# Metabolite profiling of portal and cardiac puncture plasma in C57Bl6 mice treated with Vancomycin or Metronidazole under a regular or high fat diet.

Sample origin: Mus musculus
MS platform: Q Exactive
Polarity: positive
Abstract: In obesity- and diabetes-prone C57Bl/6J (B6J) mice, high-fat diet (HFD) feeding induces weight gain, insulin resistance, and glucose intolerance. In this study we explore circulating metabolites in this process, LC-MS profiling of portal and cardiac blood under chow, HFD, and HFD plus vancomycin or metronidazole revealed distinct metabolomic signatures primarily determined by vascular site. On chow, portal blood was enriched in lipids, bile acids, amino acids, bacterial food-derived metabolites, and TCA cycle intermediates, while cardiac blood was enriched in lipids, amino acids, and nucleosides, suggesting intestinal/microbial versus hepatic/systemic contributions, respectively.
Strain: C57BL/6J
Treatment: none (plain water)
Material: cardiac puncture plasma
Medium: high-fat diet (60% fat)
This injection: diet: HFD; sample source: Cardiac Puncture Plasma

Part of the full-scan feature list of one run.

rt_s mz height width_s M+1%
113 356.130 2.7e5 3 -
113 267.111 1.9e5 3 -
113 75.176 1.7e5 1 -
113 364.339 1.2e6 3 23
113 602.203 6.7e5 3 -
113 347.313 5.6e5 2 -
113 494.189 2.9e5 5 -
113 168.122 2.5e5 3 -
113 483.292 2.5e5 2 -
113 217.142 1.9e5 2 -
113 565.563 1.8e5 2 -
113 304.210 1.2e6 2 14
113 165.090 4.6e5 4 -
113 71.794 3.6e5 2 -
113 282.028 3.6e5 3 -
113 343.126 2.4e5 3 -
113 323.083 2.3e5 2 -
113 290.157 2.0e5 3 -
113 607.159 1.8e5 2 -
113 176.070 1.7e5 4 -
113 352.318 2.0e6 3 24
113 113.059 1.2e6 5 -
113 350.324 1.2e6 2 20
113 155.106 1.0e6 12 15
113 190.106 9.2e5 3 -
113 183.101 8.9e5 7 -
113 310.059 7.5e5 4 -
113 191.163 6.5e5 3 -
113 333.297 5.6e5 2 -
113 226.106 4.2e5 2 -
113 295.012 3.9e5 2 -
113 181.085 3.7e5 5 -
113 251.162 3.7e5 4 -
113 81.069 3.6e5 4 -
113 501.303 3.4e5 3 -
113 237.991 3.1e5 3 -
113 459.256 2.5e5 5 -
113 212.148 2.4e5 3 -
113 249.147 2.2e5 3 -
113 604.201 1.9e5 3 -
